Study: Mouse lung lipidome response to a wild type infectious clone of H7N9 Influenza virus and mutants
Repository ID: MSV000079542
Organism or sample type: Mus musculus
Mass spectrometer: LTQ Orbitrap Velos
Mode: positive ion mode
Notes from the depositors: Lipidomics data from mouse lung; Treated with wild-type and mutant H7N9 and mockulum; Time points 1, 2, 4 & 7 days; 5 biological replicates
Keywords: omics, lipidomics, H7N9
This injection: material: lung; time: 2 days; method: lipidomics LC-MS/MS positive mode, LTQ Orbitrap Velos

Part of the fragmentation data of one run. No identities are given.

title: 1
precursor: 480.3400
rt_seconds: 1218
462.3083 = 999
339.2860 = 349
104.0810 = 201
240.0607 = 197
273.0072 = 141
435.2753 = 139
181.0129 = 111
417.3456 = 99
274.0008 = 83
184.0236 = 45
463.2641 = 42
421.3909 = 33
419.2966 = 29
125.0243 = 25
293.1829 = 24
350.2265 = 22
$$$$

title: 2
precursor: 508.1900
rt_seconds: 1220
462.9785 = 999
445.1020 = 642
371.0220 = 344
296.9906 = 194
490.2701 = 161
222.9948 = 152
367.2866 = 116
148.9515 = 99
421.2523 = 94
166.9282 = 86
461.4781 = 41
491.3548 = 35
463.8648 = 30
448.2284 = 29
450.3645 = 26
446.2186 = 22
427.2147 = 22
$$$$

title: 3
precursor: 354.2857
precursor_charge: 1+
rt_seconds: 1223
103.0480 = 999
175.0039 = 736
337.2558 = 407
336.2805 = 120
266.8777 = 67
309.1916 = 59
294.0627 = 28
313.0876 = 23
$$$$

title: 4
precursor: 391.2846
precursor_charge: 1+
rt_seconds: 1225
279.1555 = 999
148.9661 = 835
113.0774 = 287
261.0464 = 198
166.9930 = 167
71.0791 = 104
373.3170 = 76
333.3097 = 36
278.2448 = 35
346.2031 = 31
391.2897 = 21
$$$$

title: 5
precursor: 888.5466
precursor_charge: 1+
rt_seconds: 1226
299.0674 = 999
871.5687 = 229
291.2001 = 227
343.1025 = 191
431.1086 = 179
703.6364 = 151
335.2016 = 126
745.3922 = 125
387.1166 = 101
475.2440 = 92
777.4773 = 89
870.7148 = 79
247.1225 = 68
651.3035 = 50
563.2395 = 49
327.2394 = 43
607.3735 = 39
205.0045 = 36
519.3161 = 32
317.2260 = 31
801.5372 = 30
279.1135 = 30
267.1287 = 29
325.1294 = 28
309.1451 = 28
311.1166 = 28
265.0234 = 28
255.1573 = 26
477.3022 = 25
235.0701 = 22
323.1367 = 21
423.1830 = 21
273.2753 = 21
$$$$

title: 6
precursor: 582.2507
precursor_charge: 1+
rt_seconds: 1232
433.1541 = 999
377.0918 = 644
321.0291 = 142
244.9977 = 56
537.1944 = 21
$$$$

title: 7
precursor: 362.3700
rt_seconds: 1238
119.0857 = 999
120.0890 = 926
362.3695 = 660
241.2722 = 246
121.0923 = 164
242.2751 = 113
240.2688 = 92
243.2880 = 37
91.0543 = 21
$$$$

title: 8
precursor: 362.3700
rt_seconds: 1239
362.3751 = 999
241.2516 = 465
242.2432 = 370
118.9993 = 297
120.0523 = 288
240.2259 = 217
243.2473 = 108
121.0546 = 49
317.1675 = 23
344.2222 = 21
91.0279 = 15
280.9325 = 13
304.1559 = 13
$$$$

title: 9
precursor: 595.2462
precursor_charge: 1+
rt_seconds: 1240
577.2401 = 999
537.4451 = 296
184.0303 = 202
586.3571 = 200
549.8287 = 188
355.2191 = 172
550.6429 = 169
481.4264 = 169
497.4289 = 149
563.3537 = 143
518.4419 = 116
578.2985 = 112
587.0773 = 102
449.3063 = 97
535.3540 = 88
461.3649 = 80
407.2944 = 80
459.7687 = 78
421.2975 = 76
488.1517 = 75
385.1841 = 74
552.3589 = 72
545.3945 = 70
495.3933 = 69
353.3711 = 68
391.2181 = 68
559.5028 = 67
558.8630 = 64
536.5016 = 63
567.4073 = 59
446.3674 = 55
463.2260 = 55
123.1086 = 54
261.1215 = 51
362.2003 = 49
509.4049 = 46
$$$$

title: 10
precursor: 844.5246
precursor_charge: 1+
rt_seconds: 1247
299.1208 = 999
659.6472 = 306
827.5935 = 292
291.2104 = 269
701.4016 = 250
431.2414 = 237
343.1678 = 199
335.2395 = 135
475.2903 = 98
826.7723 = 86
519.2635 = 56
387.2044 = 56
733.5823 = 55
607.3724 = 54
247.2190 = 46
267.0790 = 44
309.1414 = 35
255.1111 = 34
325.2271 = 33
327.1706 = 32
209.1378 = 24
253.1324 = 23
311.1756 = 23
563.4153 = 23
317.2914 = 22
808.5631 = 21
279.1577 = 21
205.0055 = 20
211.1560 = 20
$$$$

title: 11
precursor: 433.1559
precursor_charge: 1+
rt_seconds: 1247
244.9976 = 999
98.9843 = 764
147.1169 = 321
433.1538 = 293
377.0917 = 93
321.0286 = 92
154.1229 = 48
163.0154 = 37
117.0102 = 32
147.0204 = 30
210.9508 = 29
189.1639 = 29
161.1321 = 28
171.1488 = 23
$$$$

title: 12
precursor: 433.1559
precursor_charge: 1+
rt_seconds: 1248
377.0980 = 999
320.9655 = 390
322.9373 = 221
415.3263 = 106
245.0081 = 75
416.3817 = 59
335.1472 = 55
378.1029 = 47
370.3613 = 39
289.0708 = 39
318.8970 = 35
388.3007 = 31
279.1015 = 31
275.2611 = 29
141.1698 = 29
414.4209 = 27
210.9723 = 24
293.2508 = 21
208.9894 = 21
$$$$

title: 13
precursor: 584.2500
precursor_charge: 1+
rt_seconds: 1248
433.1543 = 999
377.0919 = 639
321.0292 = 157
435.1606 = 109
244.9977 = 54
434.1583 = 50
379.0973 = 46
378.0942 = 42
133.0861 = 20
$$$$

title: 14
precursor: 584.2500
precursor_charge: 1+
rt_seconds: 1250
433.1492 = 999
539.2283 = 194
435.1095 = 117
434.0919 = 83
567.4512 = 25
371.1844 = 22
$$$$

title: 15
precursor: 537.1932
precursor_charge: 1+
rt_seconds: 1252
377.0580 = 999
520.0277 = 770
433.1150 = 597
481.0614 = 439
504.0406 = 255
281.9699 = 93
280.9965 = 73
365.2948 = 53
518.5239 = 44
$$$$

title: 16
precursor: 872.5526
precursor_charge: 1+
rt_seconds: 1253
299.1045 = 999
687.6454 = 395
291.2240 = 201
343.1907 = 161
785.4985 = 128
431.1736 = 126
854.5697 = 105
335.2124 = 94
247.1074 = 88
827.5164 = 86
701.3954 = 86
475.1690 = 66
588.2582 = 57
387.1270 = 53
325.1500 = 42
733.5861 = 37
519.2936 = 35
255.1043 = 34
815.4926 = 32
607.3712 = 26
317.2500 = 26
311.2183 = 25
855.6091 = 24
771.6467 = 24
772.5762 = 20
$$$$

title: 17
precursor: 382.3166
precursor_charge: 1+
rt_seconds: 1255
103.0579 = 999
175.1717 = 454
364.3864 = 306
337.2276 = 231
365.2991 = 133
318.3288 = 39
222.1615 = 32
319.1802 = 30
339.0714 = 27
123.1536 = 26
322.1928 = 25
306.2643 = 23
346.2989 = 23
323.3521 = 22
284.2242 = 22
336.2173 = 21
$$$$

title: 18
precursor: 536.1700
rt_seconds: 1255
299.0620 = 999
281.0514 = 745
415.0369 = 599
149.0449 = 461
184.0733 = 340
173.0808 = 222
104.1071 = 181
359.0287 = 138
344.9762 = 136
221.0843 = 107
223.0634 = 104
341.0179 = 102
167.0554 = 100
503.1069 = 82
239.0943 = 54
364.2605 = 48
326.9662 = 44
518.3625 = 43
147.0656 = 36
225.0422 = 23
$$$$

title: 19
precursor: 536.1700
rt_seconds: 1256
519.0162 = 999
503.1100 = 303
281.0299 = 206
364.2843 = 164
519.7839 = 38
184.0228 = 33
517.7933 = 20
$$$$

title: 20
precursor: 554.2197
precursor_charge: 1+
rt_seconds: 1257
537.2870 = 999
509.4253 = 751
491.3458 = 644
536.3745 = 529
473.4910 = 342
494.2252 = 181
496.3902 = 145
508.4336 = 140
518.3196 = 123
548.6022 = 115
535.3410 = 111
413.3970 = 109
451.4622 = 84
510.7738 = 76
511.4934 = 74
463.3121 = 69
351.3181 = 66
516.2147 = 63
519.3670 = 61
493.3158 = 61
431.5089 = 60
433.1970 = 57
424.0469 = 51
373.2662 = 50
309.1608 = 48
449.7917 = 47
447.1897 = 47
445.3185 = 46
390.1548 = 45
457.2843 = 45
228.9528 = 45
421.3610 = 45
382.3180 = 45
177.0597 = 43
221.1654 = 43
151.1043 = 42
$$$$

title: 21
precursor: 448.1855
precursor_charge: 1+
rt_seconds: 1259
372.1311 = 999
404.0237 = 444
393.1259 = 148
431.3059 = 132
371.0900 = 127
433.1683 = 50
361.2712 = 34
391.1392 = 30
432.3701 = 29
389.0933 = 28
243.0816 = 23
183.0655 = 20
373.0955 = 20
$$$$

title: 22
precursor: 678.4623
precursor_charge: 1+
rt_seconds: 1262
184.0733 = 999
185.0981 = 263
291.2308 = 76
133.0852 = 61
322.8238 = 61
397.9627 = 57
390.3949 = 54
110.0731 = 53
303.8332 = 53
247.2088 = 51
337.7168 = 49
165.0913 = 48
230.8846 = 48
565.7988 = 47
153.9251 = 47
269.8426 = 44
241.7289 = 43
109.9402 = 42
184.1080 = 42
184.1143 = 38
$$$$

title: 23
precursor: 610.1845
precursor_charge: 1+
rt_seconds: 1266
355.0702 = 999
285.0099 = 316
221.0845 = 292
299.0622 = 191
149.0450 = 172
281.0515 = 141
239.0948 = 128
400.9849 = 111
415.0368 = 101
418.9963 = 74
344.9768 = 52
266.9991 = 50
184.0730 = 39
167.0553 = 32
425.3270 = 27
225.0425 = 24
$$$$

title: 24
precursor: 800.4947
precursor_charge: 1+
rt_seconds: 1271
299.0927 = 999
657.3286 = 512
783.4854 = 363
431.1665 = 285
291.1837 = 246
343.1088 = 206
335.2096 = 157
475.1711 = 133
563.2778 = 114
387.2142 = 110
209.0266 = 83
782.4928 = 77
615.5389 = 73
247.1536 = 65
519.2935 = 53
267.1111 = 49
689.5103 = 48
300.1017 = 42
253.1434 = 39
327.1757 = 38
211.0153 = 32
309.1144 = 31
317.3018 = 29
297.2158 = 28
311.1531 = 26
784.5592 = 26
165.1398 = 25
205.0348 = 23
656.1573 = 20
$$$$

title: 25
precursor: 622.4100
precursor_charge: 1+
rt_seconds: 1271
185.0983 = 999
187.0940 = 772
186.1021 = 430
578.4221 = 295
184.0736 = 106
135.0804 = 52
188.1017 = 24
229.0879 = 22
577.4217 = 21
126.0246 = 20
$$$$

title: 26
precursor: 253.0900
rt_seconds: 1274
235.1019 = 999
210.9948 = 533
195.0161 = 302
193.0273 = 147
217.2186 = 139
197.1089 = 132
207.1295 = 87
165.1211 = 49
177.1211 = 45
189.1209 = 43
155.0632 = 37
179.2060 = 35
183.1198 = 31
168.9479 = 30
151.0376 = 30
141.0628 = 27
125.0522 = 25
127.0022 = 24
157.1250 = 24
147.0652 = 22
175.1607 = 20
$$$$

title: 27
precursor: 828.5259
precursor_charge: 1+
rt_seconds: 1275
299.1249 = 999
643.6438 = 452
810.6691 = 279
343.1840 = 217
657.3307 = 193
431.1939 = 179
741.5433 = 155
291.2140 = 153
783.4890 = 112
300.0964 = 102
769.6526 = 91
209.0814 = 67
387.3253 = 61
687.6982 = 61
335.3123 = 60
475.2989 = 55
247.1683 = 48
742.7469 = 47
563.4424 = 41
811.6470 = 40
770.7343 = 35
642.6459 = 34
325.2110 = 33
267.2940 = 33
784.6012 = 32
297.2359 = 31
743.6039 = 29
730.5905 = 27
658.5352 = 26
629.6664 = 26
723.4789 = 26
519.5177 = 25
344.2004 = 25
625.5107 = 24
645.4886 = 23
697.1302 = 23
$$$$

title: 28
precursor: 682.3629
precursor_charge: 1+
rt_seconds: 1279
581.2437 = 999
637.3066 = 447
582.2474 = 243
525.1810 = 194
638.3098 = 130
393.0875 = 41
526.1843 = 40
$$$$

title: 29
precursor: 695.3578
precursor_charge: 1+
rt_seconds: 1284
677.5144 = 999
610.4700 = 547
184.1706 = 468
551.5339 = 459
552.5885 = 451
597.6045 = 431
602.7537 = 366
300.2812 = 358
466.0876 = 342
635.3165 = 338
442.2718 = 333
386.4060 = 260
649.5415 = 255
686.3536 = 249
589.5938 = 245
473.8649 = 224
636.3445 = 220
194.9506 = 206
676.6384 = 202
659.2402 = 187
575.4019 = 185
571.5552 = 175
459.3181 = 175
508.8717 = 175
663.5061 = 174
578.3894 = 172
177.0636 = 163
503.3253 = 150
416.3946 = 147
436.3778 = 129
421.3392 = 128
644.4771 = 122
652.5694 = 121
499.0659 = 121
650.4304 = 118
554.4823 = 116
$$$$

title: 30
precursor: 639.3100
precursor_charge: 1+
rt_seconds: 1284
583.2489 = 999
527.1863 = 342
582.2457 = 238
526.1836 = 160
639.3104 = 135
395.0919 = 99
394.0898 = 87
393.0869 = 47
471.1240 = 47
338.0272 = 36
339.0301 = 34
337.0247 = 30
525.1732 = 24
470.1222 = 20
$$$$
